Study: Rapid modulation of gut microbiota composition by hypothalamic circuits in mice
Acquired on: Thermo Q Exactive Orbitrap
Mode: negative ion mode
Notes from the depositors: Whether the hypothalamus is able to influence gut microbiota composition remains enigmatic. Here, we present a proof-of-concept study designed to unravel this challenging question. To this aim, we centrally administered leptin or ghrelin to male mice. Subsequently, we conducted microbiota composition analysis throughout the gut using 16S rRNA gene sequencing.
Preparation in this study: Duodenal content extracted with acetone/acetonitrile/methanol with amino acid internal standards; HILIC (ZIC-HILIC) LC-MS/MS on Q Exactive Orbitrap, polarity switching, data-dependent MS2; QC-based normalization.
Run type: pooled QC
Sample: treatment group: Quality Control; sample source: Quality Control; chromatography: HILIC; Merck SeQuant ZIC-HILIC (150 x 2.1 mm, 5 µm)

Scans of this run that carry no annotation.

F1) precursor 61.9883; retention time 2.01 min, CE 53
(61.9884;999)

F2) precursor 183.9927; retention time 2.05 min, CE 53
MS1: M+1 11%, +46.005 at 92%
(68.9958;999) | (69.9992;482) | (91.9934;49) | (112.9870;92) | (113.9905;172)

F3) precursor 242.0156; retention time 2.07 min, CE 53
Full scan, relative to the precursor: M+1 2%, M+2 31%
(59.0139;818) | (60.0172;414) | (71.0140;764) | (72.0174;443) | (72.9934;525) | (91.9872;510) | (91.9934;874) | (100.0132;439)
(112.9897;922) | (113.9928;995) | (142.9998;461) | (144.0031;999) | (174.0138;539) | (206.0388;407)

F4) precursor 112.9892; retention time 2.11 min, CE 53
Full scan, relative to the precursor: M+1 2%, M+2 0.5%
(68.9959;999) | (112.9870;45)

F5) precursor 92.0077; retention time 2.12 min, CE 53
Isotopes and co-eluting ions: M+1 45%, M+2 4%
(63.5098;734) | (70.0872;999) | (76.4224;802)

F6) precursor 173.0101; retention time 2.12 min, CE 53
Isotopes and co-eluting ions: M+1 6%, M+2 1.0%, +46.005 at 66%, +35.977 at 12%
(54.2100;647) | (66.8169;725) | (70.1045;779) | (91.9923;999) | (126.1075;828) | (150.4737;700)

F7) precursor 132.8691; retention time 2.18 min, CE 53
(57.8915;60) | (68.9958;999) | (71.0140;376) | (73.9769;58) | (112.9867;173) | (132.8695;697)

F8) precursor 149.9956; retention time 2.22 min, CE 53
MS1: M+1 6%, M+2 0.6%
(91.9893;235) | (106.0062;543) | (143.1004;217) | (143.8364;208) | (149.9957;999)

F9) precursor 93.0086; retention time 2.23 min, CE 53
(65.0146;746) | (65.9984;352) | (93.0101;999)

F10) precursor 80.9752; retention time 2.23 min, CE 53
(55.8530;775) | (76.0692;999)

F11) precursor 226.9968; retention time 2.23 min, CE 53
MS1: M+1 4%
(56.5716;504) | (105.3185;703) | (112.9899;999) | (156.9921;679) | (159.5982;752) | (186.6353;619) | (189.5889;570)

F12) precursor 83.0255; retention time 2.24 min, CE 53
(57.8643;64) | (58.6328;67) | (59.9053;75) | (65.4361;71) | (71.6347;84) | (73.3631;79) | (83.0255;999)

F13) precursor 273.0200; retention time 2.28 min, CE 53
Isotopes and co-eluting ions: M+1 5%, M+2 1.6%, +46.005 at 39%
(68.9958;999) | (89.0251;318) | (112.9869;191)

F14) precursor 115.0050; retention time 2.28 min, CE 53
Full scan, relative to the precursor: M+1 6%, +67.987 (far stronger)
(68.9961;144) | (71.0140;999) | (107.0378;156) | (115.0047;250)

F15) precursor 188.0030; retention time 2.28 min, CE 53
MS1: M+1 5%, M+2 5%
(61.9883;111) | (65.0185;89) | (65.0269;89) | (79.9578;955) | (91.9910;131) | (107.0390;180) | (108.0469;999) | (188.0031;228)

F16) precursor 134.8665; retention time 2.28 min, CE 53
(89.0251;863) | (92.0264;183) | (99.9268;118) | (134.8669;999)

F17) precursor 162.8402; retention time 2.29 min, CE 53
(75.9601;233) | (91.9913;436) | (118.9938;417) | (162.8405;999)

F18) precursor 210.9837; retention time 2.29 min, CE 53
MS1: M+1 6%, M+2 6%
(68.9956;435) | (71.0145;448) | (71.9932;480) | (91.9914;999)

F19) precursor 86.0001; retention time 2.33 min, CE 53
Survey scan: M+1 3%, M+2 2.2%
(51.6063;35) | (53.3311;36) | (55.2724;37) | (86.0003;999)

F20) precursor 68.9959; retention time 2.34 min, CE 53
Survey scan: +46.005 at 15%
(55.8728;955) | (59.9654;999)

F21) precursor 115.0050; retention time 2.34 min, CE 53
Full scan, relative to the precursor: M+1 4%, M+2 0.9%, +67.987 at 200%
(59.0387;342) | (63.0910;496) | (71.0143;650) | (72.0174;999)

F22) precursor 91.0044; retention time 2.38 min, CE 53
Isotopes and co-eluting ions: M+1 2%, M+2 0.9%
(50.9401;736) | (52.3679;705) | (78.8112;879) | (82.1868;979) | (86.5053;999)

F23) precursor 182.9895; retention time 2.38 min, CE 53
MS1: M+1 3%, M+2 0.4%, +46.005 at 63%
(68.9959;999) | (112.9871;272)

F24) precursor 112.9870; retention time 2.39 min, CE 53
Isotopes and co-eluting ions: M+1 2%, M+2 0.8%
(68.9958;999) | (112.9871;41)

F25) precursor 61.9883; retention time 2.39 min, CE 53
(61.9883;999)

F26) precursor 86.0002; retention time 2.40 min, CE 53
(52.4788;775) | (52.5170;835) | (58.9272;854) | (69.1319;934) | (75.5735;879) | (78.8598;999)

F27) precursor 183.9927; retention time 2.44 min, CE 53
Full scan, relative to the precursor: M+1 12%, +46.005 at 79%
(68.9959;999) | (69.9992;468) | (91.9904;51) | (112.9870;89) | (113.9903;173)

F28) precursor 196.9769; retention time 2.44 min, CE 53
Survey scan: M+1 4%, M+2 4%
(59.0137;534) | (60.0173;498) | (62.9636;163) | (65.8909;163) | (79.9578;644) | (80.9655;999) | (91.9922;262) | (96.9611;826)
(100.0132;431) | (108.0144;206) | (162.8410;243) | (179.9698;659)

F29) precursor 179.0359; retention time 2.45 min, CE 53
(79.9576;211) | (80.9656;999) | (84.9913;138) | (89.0404;66) | (91.9891;51) | (134.0385;141) | (135.0466;431) | (179.0376;106)

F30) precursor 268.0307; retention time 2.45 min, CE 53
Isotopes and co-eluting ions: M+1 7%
(61.9883;999) | (91.9899;59) | (112.9642;55) | (135.1579;49)

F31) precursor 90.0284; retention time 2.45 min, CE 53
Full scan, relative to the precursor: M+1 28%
(53.7561;140) | (57.9049;126) | (78.3469;146) | (90.0285;999)

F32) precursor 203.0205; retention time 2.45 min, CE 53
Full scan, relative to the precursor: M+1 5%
(71.0143;869) | (78.9519;744) | (91.9889;999) | (115.0047;933)

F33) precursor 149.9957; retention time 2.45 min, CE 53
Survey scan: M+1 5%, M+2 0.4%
(52.1979;338) | (80.2465;351) | (88.4108;364) | (91.9919;999) | (100.7370;400) | (114.2798;435) | (114.3010;427) | (115.0051;479)

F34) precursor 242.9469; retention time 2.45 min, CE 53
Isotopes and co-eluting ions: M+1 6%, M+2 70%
(82.9467;999) | (91.9897;681) | (126.9386;441) | (146.9049;468) | (148.8364;478)

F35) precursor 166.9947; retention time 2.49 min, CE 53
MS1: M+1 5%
(51.1071;112) | (68.9958;999) | (91.9918;191)

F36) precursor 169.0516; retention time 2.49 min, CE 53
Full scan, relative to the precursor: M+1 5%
(57.0344;393) | (60.0724;336) | (83.0142;315) | (85.0302;384) | (91.9921;999) | (120.9993;370)

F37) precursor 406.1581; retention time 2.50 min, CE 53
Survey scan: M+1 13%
(61.9884;999) | (87.0572;143) | (88.0412;248) | (91.9905;180) | (186.1257;51) | (343.1627;207)

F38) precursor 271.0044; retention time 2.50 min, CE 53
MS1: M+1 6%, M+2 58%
(63.9919;236) | (68.9959;999) | (87.0095;578) | (91.9883;386) | (91.9934;491) | (207.8873;238)

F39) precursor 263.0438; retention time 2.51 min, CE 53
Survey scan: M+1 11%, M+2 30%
(59.1307;264) | (66.0666;302) | (91.9903;999) | (104.5542;299) | (202.3258;285)

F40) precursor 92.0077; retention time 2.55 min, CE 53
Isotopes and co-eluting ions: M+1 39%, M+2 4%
(51.4514;999) | (73.3854;882)

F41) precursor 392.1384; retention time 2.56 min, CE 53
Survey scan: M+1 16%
(79.9577;999) | (80.9655;69) | (124.0087;539) | (348.1498;68) | (380.9196;41) | (392.1334;48)

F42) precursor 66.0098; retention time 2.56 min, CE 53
(55.3545;10) | (58.0858;11) | (66.0098;999)

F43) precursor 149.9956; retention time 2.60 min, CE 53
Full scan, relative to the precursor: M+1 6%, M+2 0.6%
(55.9900;195) | (91.9908;314) | (106.0060;670) | (149.9960;999)

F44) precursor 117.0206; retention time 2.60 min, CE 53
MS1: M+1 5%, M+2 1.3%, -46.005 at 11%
(73.0297;999) | (99.0101;67) | (99.9268;99) | (117.0209;248)

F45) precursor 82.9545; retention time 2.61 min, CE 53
(66.9593;157) | (82.9547;999)

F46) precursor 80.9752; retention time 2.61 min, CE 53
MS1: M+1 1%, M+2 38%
(62.6996;999)

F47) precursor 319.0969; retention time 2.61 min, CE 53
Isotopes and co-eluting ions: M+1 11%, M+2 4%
(75.9295;242) | (84.0460;363) | (91.9924;676) | (99.0576;400) | (102.0573;490) | (116.9714;287) | (128.0369;660) | (319.0977;999)

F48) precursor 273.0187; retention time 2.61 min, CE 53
(68.9958;279) | (79.9579;80) | (89.0252;132) | (96.9612;135) | (106.0437;59) | (112.9871;81) | (133.0309;642) | (134.0388;999)
(137.0258;108) | (149.0621;223) | (178.0281;593) | (193.0515;574)

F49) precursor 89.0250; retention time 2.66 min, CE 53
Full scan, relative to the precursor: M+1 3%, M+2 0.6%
(71.0140;30) | (87.0095;21) | (89.0251;999)

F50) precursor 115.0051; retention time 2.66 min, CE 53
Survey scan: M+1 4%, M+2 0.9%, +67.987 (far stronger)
(50.4100;103) | (52.9752;120) | (55.6973;122) | (56.8746;107) | (65.8514;115) | (71.0141;999) | (84.8553;130) | (87.3079;131)
(91.9930;141)

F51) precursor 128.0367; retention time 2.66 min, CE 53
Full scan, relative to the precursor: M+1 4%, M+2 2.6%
(82.0308;41) | (82.9464;37) | (88.1240;43) | (128.0367;999)

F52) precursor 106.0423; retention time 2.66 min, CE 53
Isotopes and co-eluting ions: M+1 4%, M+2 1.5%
(68.0707;815) | (94.9354;812) | (103.9369;822) | (106.0419;999)

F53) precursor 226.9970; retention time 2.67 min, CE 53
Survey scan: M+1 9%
(71.0140;799) | (91.9744;601) | (91.9920;730) | (99.0102;669) | (112.9894;999) | (131.9990;560) | (160.1502;603) | (175.0966;756)

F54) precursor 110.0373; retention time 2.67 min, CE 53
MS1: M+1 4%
(56.9243;751) | (60.5328;855) | (64.0066;999) | (73.2270;997) | (88.7461;906)

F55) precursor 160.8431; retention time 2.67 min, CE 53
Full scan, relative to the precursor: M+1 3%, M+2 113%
(76.9587;135) | (91.9902;153) | (146.0097;149) | (160.8436;999)

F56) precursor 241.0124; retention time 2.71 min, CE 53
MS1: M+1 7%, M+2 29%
(54.7219;744) | (103.0543;955) | (106.0298;848) | (110.1479;994) | (136.4863;999) | (153.4253;872)

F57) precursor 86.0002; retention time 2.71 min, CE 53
(56.5409;43) | (58.6425;41) | (65.5744;40) | (67.7054;45) | (70.9203;45) | (72.2308;51) | (79.6800;56) | (86.0001;999)

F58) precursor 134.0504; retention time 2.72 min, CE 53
(59.9505;96) | (91.9876;127) | (91.9926;368) | (100.9704;101) | (127.0946;101) | (134.0501;999)

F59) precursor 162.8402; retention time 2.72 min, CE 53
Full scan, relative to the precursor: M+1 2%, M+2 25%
(58.4959;169) | (66.5956;203) | (79.8043;172) | (89.3637;189) | (118.9937;241) | (162.8405;999)

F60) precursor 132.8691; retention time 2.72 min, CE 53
(68.9959;999) | (72.0360;58) | (87.9835;59) | (91.9911;79) | (112.9871;216) | (115.0053;88) | (132.8694;613)

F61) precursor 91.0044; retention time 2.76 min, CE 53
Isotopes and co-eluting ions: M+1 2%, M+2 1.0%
(57.0548;794) | (63.5065;828) | (89.2790;999)

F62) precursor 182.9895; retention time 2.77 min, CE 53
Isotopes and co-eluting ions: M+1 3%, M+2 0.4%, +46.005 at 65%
(68.9958;999) | (112.9870;264)

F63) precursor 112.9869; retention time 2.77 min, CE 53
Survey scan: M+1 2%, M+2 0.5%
(68.9959;999) | (112.9870;44)

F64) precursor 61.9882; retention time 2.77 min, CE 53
(61.9883;999)

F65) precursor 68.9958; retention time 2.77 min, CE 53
(55.1972;817) | (57.0205;999) | (58.3328;810)

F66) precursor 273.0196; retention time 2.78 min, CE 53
(68.9959;999) | (79.9579;78) | (89.0252;395) | (96.9611;81) | (105.9307;58) | (112.9872;219) | (133.0310;481) | (134.0387;724)
(137.0256;64) | (149.0618;145) | (178.0279;403) | (191.8121;58) | (193.0511;358) | (211.1898;63)

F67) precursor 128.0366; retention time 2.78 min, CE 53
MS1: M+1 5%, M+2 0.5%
(53.8826;73) | (55.7981;80) | (67.6193;84) | (75.7977;77) | (78.1294;88) | (84.9437;999) | (85.3973;79) | (86.7114;101)
(91.9933;115) | (103.1934;103) | (105.6022;91) | (117.7383;113)

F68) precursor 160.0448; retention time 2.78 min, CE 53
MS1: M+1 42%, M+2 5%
(50.0772;750) | (62.6366;886) | (62.8794;746) | (69.2477;823) | (82.2110;711) | (89.2321;801) | (89.7329;808) | (91.9911;999)
(132.0580;789) | (152.6883;811)

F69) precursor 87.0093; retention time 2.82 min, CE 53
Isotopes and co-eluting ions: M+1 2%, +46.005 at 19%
(53.4866;338) | (53.5887;390) | (62.6787;440) | (84.4269;390) | (87.0095;999)

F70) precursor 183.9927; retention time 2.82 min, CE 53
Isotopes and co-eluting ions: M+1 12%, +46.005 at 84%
(68.9958;999) | (69.9992;411) | (91.9920;121) | (112.9869;101) | (113.9905;179)

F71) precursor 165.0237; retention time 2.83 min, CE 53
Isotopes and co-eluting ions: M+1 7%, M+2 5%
(79.9577;128) | (80.9656;999) | (91.9934;61)

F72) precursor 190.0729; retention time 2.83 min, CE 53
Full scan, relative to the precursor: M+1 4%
(65.0476;597) | (91.9895;799) | (122.1408;574) | (146.0478;999) | (158.0936;718)

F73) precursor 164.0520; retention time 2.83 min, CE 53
(66.0100;340) | (91.9891;349) | (111.0000;291) | (128.0370;999) | (141.8248;235)

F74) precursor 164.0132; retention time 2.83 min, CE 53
(66.0098;252) | (91.9895;241) | (99.9854;221) | (128.0368;999)

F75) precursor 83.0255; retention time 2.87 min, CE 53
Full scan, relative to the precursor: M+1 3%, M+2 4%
(83.0255;999)

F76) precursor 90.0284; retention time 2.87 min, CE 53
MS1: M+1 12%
(90.0284;999)

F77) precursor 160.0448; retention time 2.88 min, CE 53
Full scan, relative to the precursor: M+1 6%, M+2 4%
(53.9100;231) | (66.6482;293) | (80.3933;256) | (91.9917;999) | (114.0543;342)

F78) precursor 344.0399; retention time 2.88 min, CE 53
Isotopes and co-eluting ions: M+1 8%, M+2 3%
(68.9958;999) | (91.9913;136) | (112.9869;247) | (116.8918;65) | (160.0452;130) | (198.1789;81)

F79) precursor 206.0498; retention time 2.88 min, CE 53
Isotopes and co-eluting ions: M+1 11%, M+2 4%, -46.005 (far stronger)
(57.9759;281) | (79.0903;249) | (82.0197;238) | (91.9912;332) | (160.0453;999)

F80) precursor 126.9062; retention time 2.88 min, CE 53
(82.9465;278) | (91.9893;14) | (126.9065;999)

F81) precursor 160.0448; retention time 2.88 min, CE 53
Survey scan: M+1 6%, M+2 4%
(50.7869;350) | (54.5640;341) | (60.5352;412) | (91.9919;999) | (104.8620;408) | (108.9960;540) | (127.8178;447)

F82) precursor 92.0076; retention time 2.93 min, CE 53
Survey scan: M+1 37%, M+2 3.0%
(51.7377;739) | (64.3570;781) | (81.0511;999)

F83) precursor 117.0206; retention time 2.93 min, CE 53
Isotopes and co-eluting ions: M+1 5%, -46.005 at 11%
(50.9496;107) | (55.5365;112) | (59.0137;999) | (91.1713;141) | (91.9900;248)

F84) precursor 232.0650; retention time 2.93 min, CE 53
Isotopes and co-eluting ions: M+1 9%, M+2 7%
(79.9577;999) | (80.9656;205) | (91.9929;106) | (99.9266;85) | (232.0649;120)

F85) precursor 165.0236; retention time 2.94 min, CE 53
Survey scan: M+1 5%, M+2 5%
(64.9466;171) | (68.9959;999) | (82.9616;554) | (91.9914;292)

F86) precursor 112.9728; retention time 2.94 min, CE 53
(68.9958;999) | (81.9537;47) | (112.9735;43)

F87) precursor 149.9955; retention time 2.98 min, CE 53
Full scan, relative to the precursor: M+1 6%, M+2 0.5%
(63.9471;160) | (106.0063;430) | (145.8486;188) | (149.9955;999)

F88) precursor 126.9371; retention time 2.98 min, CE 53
(82.9466;999)

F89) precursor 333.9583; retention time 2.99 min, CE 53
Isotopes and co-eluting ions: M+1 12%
(126.9064;999)

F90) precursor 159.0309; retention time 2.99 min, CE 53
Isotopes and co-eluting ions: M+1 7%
(51.0212;594) | (55.9145;644) | (56.0848;608) | (57.0344;999) | (100.1316;651)

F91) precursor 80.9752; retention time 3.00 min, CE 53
(57.9605;768) | (60.7817;999)
